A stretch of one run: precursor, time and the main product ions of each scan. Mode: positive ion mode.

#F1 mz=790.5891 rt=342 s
790.594:100 752.495:34 726.006:25 693.885:35 644.002:40 592.633:27 520.755:28 517.281:33 454.144:27 420.224:25 298.101:33 296.088:25 272.255:27 202.113:32 185.073:30 184.076:45 176.135:33 121.103:24

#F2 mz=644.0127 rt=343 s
644.013:100 640.467:7 622.040:7 573.060:9 569.079:7 557.285:13 539.278:9 471.203:8 449.009:6 447.993:7 435.235:6 310.295:9 243.012:6 190.961:11 184.063:6 177.023:8 152.887:11 116.002:7

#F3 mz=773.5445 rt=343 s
747.025:9 631.896:11 546.352:10 538.166:9 470.809:9 464.077:10 460.308:10 421.045:12 407.303:10 349.262:25 251.952:17 247.219:9 233.167:25 184.072:15 175.131:31 135.090:10 117.093:100 99.079:11

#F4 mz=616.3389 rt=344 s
540.003:100 532.299:35 477.992:33 475.994:34 455.988:39 413.980:32 393.969:59 309.944:40 289.947:82 287.945:32 274.931:54 269.938:59 248.916:33 247.938:66 246.919:60 245.937:62 243.942:52 212.915:35

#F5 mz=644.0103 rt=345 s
644.012:100 641.510:6 641.010:13 557.275:7 557.233:7 540.265:10 539.270:19 536.900:6 441.099:5 403.087:6 398.252:7 334.900:6 293.179:6 239.983:9 213.968:8 140.999:7 110.030:6 109.032:7

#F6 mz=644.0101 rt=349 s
644.010:100 640.980:11 616.325:12 600.303:10 599.326:7 557.281:24 552.909:7 539.283:17 475.253:7 381.136:8 340.287:11 339.283:8 291.146:8 288.980:9 270.983:11 214.960:9 172.942:8 136.925:7

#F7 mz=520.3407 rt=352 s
520.337:100 502.340:10 498.030:11 475.990:8 441.049:11 401.137:9 383.250:8 383.200:14 359.961:10 337.281:10 259.097:10 227.204:7 184.070:63 168.863:9 161.055:13 159.116:9 125.002:7 104.108:40

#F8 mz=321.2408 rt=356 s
321.240:100 319.215:12 301.355:8 278.070:9 273.061:6 272.947:6 263.204:5 262.093:7 226.786:5 219.173:7 207.177:5 198.969:6 197.158:9 190.968:5 147.110:5 139.071:6 128.054:7 109.076:5

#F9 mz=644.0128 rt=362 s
644.011:100 641.561:10 591.330:10 579.028:8 558.038:8 447.983:8 432.209:8 419.284:9 397.002:9 358.971:8 317.066:9 278.944:7 278.838:7 274.068:9 252.175:12 207.005:17 175.149:12 86.099:7

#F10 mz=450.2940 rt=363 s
448.404:5 448.356:13 436.286:10 432.296:6 393.238:10 376.265:6 314.277:5 313.273:100 313.141:5 301.095:6 282.280:13 279.271:8 278.282:10 221.099:6 216.061:9 98.984:5 96.082:5 85.101:5

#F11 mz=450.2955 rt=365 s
450.290:54 448.303:14 436.274:9 433.303:9 418.076:8 406.018:9 371.296:9 369.345:9 369.154:10 313.275:100 292.083:8 282.279:12 278.283:26 173.093:9 172.951:8 171.097:8 156.010:7 125.100:21

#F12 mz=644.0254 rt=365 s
615.859:25 604.161:21 576.453:21 543.090:27 524.211:21 500.968:26 487.530:21 482.738:23 465.183:31 429.459:22 396.168:22 339.303:28 317.061:100 299.275:22 256.289:21 243.020:35 207.001:37 173.024:21

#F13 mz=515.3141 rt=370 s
515.316:92 460.256:19 459.247:100 454.904:7 442.509:6 432.926:5 415.722:6 359.019:5 353.224:5 352.979:7 314.277:11 313.265:13 183.069:6 180.956:7 164.991:6 146.978:21 142.033:7 104.109:59

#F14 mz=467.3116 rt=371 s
467.309:100 465.277:8 464.805:17 464.310:7 450.291:7 447.764:8 390.017:8 357.680:9 329.296:7 326.114:8 325.267:7 321.024:7 291.222:8 216.054:7 205.155:8 123.116:8 105.108:8 104.108:7

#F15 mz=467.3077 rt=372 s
467.309:100 447.295:5 441.840:6 434.453:6 426.304:6 406.038:6 387.687:8 346.823:5 343.224:6 327.290:7 327.260:8 284.187:8 277.150:7 235.177:6 191.104:6 136.087:8 115.055:7 104.104:5

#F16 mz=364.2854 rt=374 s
364.283:100 362.689:5 349.281:6 347.203:6 337.208:5 331.867:7 322.906:6 320.720:5 317.085:6 301.147:5 266.971:6 230.033:8 206.127:5 184.072:7 181.014:6 175.096:5 149.108:6 77.001:7

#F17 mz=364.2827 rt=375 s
364.282:100 362.356:4 362.189:7 349.313:4 323.193:5 299.144:5 295.125:5 255.082:5 247.210:5 242.995:6 199.159:4 192.078:4 190.048:5 187.040:6 178.011:4 149.108:4 86.098:4 85.067:6

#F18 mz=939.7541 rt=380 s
641.495:10 640.492:39 639.489:100 376.246:4 375.242:26 358.235:9 357.232:43 345.239:19 340.225:7 339.221:33 321.211:7

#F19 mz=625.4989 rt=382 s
623.032:30 622.029:100 540.005:9 325.235:12 323.257:16 245.937:5

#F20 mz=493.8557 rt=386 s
491.323:6 490.319:7 479.327:9 478.335:14 405.235:6 354.289:7 307.086:7 280.064:6 244.167:7 242.887:5 234.175:6 186.131:10 184.075:100 155.014:9 125.001:21 123.085:6 117.089:16 104.108:52

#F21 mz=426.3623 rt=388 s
426.358:100 424.353:21 410.266:5 408.339:8 396.822:5 360.025:6 335.017:6 282.132:6 273.859:6 273.128:5 203.933:5 175.136:5 173.846:6 171.138:5 155.071:5 145.107:5 126.089:5 114.136:6

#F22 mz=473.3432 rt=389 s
473.344:100 471.310:7 433.234:7 431.076:6 393.119:7 392.195:6 389.288:6 380.713:6 373.237:7 338.205:5 313.281:12 285.247:7 259.173:6 244.103:6 181.083:5 129.054:7 99.081:5 97.066:5

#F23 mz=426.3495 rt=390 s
424.356:52 403.444:21 399.288:19 382.024:21 374.231:35 369.196:21 356.225:25 355.221:100 299.079:20 296.150:19 288.916:25 259.078:25 239.149:22 227.076:20 208.961:19 179.141:22 93.072:18 85.028:97

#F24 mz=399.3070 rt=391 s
399.308:100 397.307:10 375.205:12 368.001:11 359.230:14 357.063:11 329.003:10 328.206:12 311.306:20 287.201:15 271.123:10 247.931:11 149.005:11 136.017:13 115.960:30 97.027:14 85.027:25 84.961:10

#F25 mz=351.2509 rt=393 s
351.253:100 349.267:7 349.188:6 324.895:5 310.207:5 288.920:7 278.284:6 249.019:7 241.940:6 219.065:9 179.096:6 169.195:6 164.122:6 152.091:7 151.091:9 142.938:6 120.988:10 89.060:5

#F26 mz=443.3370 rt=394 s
443.335:100 441.340:11 381.302:5 380.988:7 371.197:7 353.301:7 344.194:6 318.202:5 314.114:10 272.998:6 257.986:5 257.191:6 249.915:5 215.058:7 159.050:5 134.084:5 128.116:6 95.087:7

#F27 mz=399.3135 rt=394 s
397.293:98 382.013:71 377.003:42 357.195:73 343.224:44 341.276:51 335.991:51 329.201:42 296.299:53 290.926:98 275.161:44 266.959:40 247.952:49 165.103:51 162.865:71 128.954:51 85.102:56 85.029:100

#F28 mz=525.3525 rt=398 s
525.352:100 522.846:6 514.280:4 509.401:4 508.306:5 456.783:4 429.296:5 421.271:6 342.305:6 341.305:14 215.154:4 209.085:6 184.074:8 175.154:4 173.020:9 117.091:5 104.109:8 88.040:11

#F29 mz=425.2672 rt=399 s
425.266:100 423.354:5 395.228:8 387.030:4 373.959:5 367.303:7 359.270:6 344.241:5 338.714:4 333.336:6 303.234:5 284.191:5 237.057:6 167.142:6 153.132:5 111.122:5 85.028:17 83.087:4

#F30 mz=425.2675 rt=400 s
425.264:100 423.361:3 423.318:5 423.256:4 401.219:4 365.228:3 324.323:7 323.344:3 264.277:3 243.939:4 196.021:4 189.209:4 180.964:6 163.143:5 126.027:5 87.044:4 85.029:19 84.090:3

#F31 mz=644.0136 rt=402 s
644.017:100 641.310:9 640.909:6 640.418:8 590.373:8 497.753:10 461.128:7 425.306:13 409.055:6 405.738:7 403.355:6 401.201:6 388.995:8 343.198:8 296.839:6 243.941:10 211.100:9 177.118:8

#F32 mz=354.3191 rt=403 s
352.306:79 338.340:92 331.307:52 306.926:100 299.033:62 284.120:33 263.248:71 209.108:44 189.168:37 181.156:42 149.133:60 145.088:62 133.103:37 127.106:42 121.100:46 95.073:44 95.018:83 77.039:46

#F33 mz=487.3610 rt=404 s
487.362:100 485.324:2 480.335:4 476.463:3 459.304:2 446.992:2 399.153:3 378.090:2 329.140:2 325.983:2 314.272:3 314.015:2 313.279:4 283.023:2 261.266:4 250.255:2 223.175:2 165.084:2

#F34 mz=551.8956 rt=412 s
537.217:35 521.306:37 505.841:33 443.269:39 384.258:38 315.285:40 298.330:35 285.724:31 274.190:38 271.204:38 233.173:43 186.120:40 184.076:40 175.136:60 117.092:100 90.978:31 83.085:33 81.031:58

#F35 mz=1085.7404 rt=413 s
1085.755:100 1082.789:6 1001.033:7 919.411:7 873.845:5 779.422:5 753.266:6 721.455:6 623.070:6 620.883:6 595.140:7 531.760:6 492.185:5 479.204:7 464.722:6 459.946:7 406.400:9 264.256:5

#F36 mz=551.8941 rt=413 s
550.394:100 513.383:62 500.915:64 489.223:76 481.954:71 447.811:79 329.194:57 325.851:60 313.969:81 272.173:64 270.900:83 258.763:76 244.170:76 231.098:76 184.073:67 117.090:88 99.080:79 81.029:69

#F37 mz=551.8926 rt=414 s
549.918:76 548.856:51 536.037:51 481.344:58 473.225:58 447.653:60 447.297:87 376.402:93 331.236:100 301.155:58 296.257:53 277.777:96 186.064:69 184.073:67 146.018:67 140.983:62 124.056:60 109.100:49

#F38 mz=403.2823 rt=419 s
403.279:100 401.346:10 371.963:7 368.987:10 358.991:8 313.284:7 311.302:7 311.198:17 216.182:9 173.125:8 164.055:7 151.142:8 150.989:6 145.103:10 135.966:7 131.851:10 114.960:7 98.011:6

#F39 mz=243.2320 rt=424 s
224.158:21 220.986:50 217.134:33 145.098:22 115.078:28 97.104:43 97.068:26 86.095:36 85.101:100

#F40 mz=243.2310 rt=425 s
243.230:92 226.182:45 217.993:43 209.183:58 207.102:60 113.074:45 87.078:65 85.101:100 84.082:58

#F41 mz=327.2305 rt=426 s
327.229:100 325.261:9 325.094:7 311.321:6 310.309:5 285.286:5 229.147:4 207.022:4 189.089:5 185.152:5 171.121:4 167.151:7 161.134:8 153.127:6 111.116:13 107.086:6 97.102:7 85.105:5

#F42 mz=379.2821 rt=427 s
379.281:100 361.295:8 361.216:5 343.192:8 339.217:8 332.236:5 323.253:6 304.297:5 301.212:5 289.253:7 211.019:8 183.087:5 167.011:6 149.015:7

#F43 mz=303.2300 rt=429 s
303.230:100 290.717:6 287.244:7 283.129:7 242.116:4 233.077:4 212.235:4 209.155:6 208.137:5 193.112:4 185.095:6 180.095:7 177.168:6 149.121:6 123.110:4 121.100:5 81.071:7 79.053:5

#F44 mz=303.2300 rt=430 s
303.228:100 301.137:3 300.681:4 288.167:3 287.232:4 283.699:4 207.135:4 191.146:4 181.158:5 167.114:4 147.117:4 139.032:5 131.088:3 131.053:4 127.143:3 122.102:3 93.066:3 80.946:3

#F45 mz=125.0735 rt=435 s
125.070:100 115.968:25 107.053:19 84.958:18 84.042:27

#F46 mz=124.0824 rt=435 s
116.970:37 115.967:37 107.063:100 83.061:96

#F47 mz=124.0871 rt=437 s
124.087:100 123.092:8 123.049:6

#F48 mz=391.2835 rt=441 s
391.281:100 389.300:3 389.254:10 373.060:3 363.222:7 351.224:3 351.144:4 347.212:3 345.211:11 333.281:3 233.118:3 229.139:3 218.195:4 183.028:4 164.026:3 149.021:3 135.118:3 93.072:5

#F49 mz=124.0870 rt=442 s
124.087:100 124.049:5 123.999:4 123.090:11

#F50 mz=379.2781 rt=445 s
379.282:100 377.343:7 361.328:16 341.166:7 323.151:7 321.320:6 305.240:9 251.154:7 233.086:6 184.074:7 180.110:12 165.096:8 143.083:8 136.062:9 133.088:9 123.044:15 89.996:14 85.103:9

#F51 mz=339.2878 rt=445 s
339.287:100 337.275:11 337.105:70 321.282:6 224.780:4 171.177:4

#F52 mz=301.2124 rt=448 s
301.212:100 276.260:3 275.256:2 259.255:5 258.251:19 257.248:3 241.247:2 240.242:3 239.202:2 239.170:1 220.210:1 204.192:1 140.116:1 131.109:1 124.120:1 109.103:1 83.086:3 81.050:1

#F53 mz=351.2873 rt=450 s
351.287:100 349.273:2 349.232:1 331.306:1 330.845:1 317.124:1 313.294:1 313.170:1 307.313:1 299.033:1 291.157:1 279.114:1 258.136:1 223.076:1 187.131:1 183.059:1 113.933:1 109.029:1

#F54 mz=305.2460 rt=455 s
305.244:100 303.227:4 303.194:3 184.885:3 145.097:4 131.086:3

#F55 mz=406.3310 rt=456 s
406.329:100 404.359:2 401.410:2 398.345:2 386.278:3 361.955:2 361.396:3 361.331:4 360.322:15 357.235:5 348.182:3 347.191:2 340.225:3 339.218:7 321.207:4 273.095:3 166.089:3 128.951:3

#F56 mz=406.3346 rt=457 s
390.341:39 361.320:34 360.322:71 357.232:39 352.337:41 347.146:34 339.224:100 284.813:38 264.265:70 259.094:46 251.116:45 246.141:46 244.965:38 214.939:43 195.010:48 170.009:45 133.897:52 80.948:36

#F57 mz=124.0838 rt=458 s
124.087:100 116.956:3 112.026:2 83.061:2

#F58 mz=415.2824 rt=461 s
415.278:100 413.116:5 400.335:6 398.328:5 369.391:6 354.202:7 328.214:4 327.232:51 327.160:6 321.331:5 264.246:5 252.969:4 232.179:7 201.010:7 191.105:6 189.004:9 151.070:10 133.025:6

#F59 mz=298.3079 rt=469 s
298.312:100 283.308:8 282.271:5 280.281:7 279.231:6 256.265:23 251.948:8 184.893:6 157.143:6

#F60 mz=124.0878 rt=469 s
124.087:100 122.087:2 116.968:2 109.072:3

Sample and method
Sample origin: Homo sapiens
Acquired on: impact
Run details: time: day 12; clinical group: healthy; method: C18 reverse phase, ESI positive, Maxis Impact HD; extract: ethanol-water (9:1); material: feces
Data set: Malawi Legume Study
MassIVE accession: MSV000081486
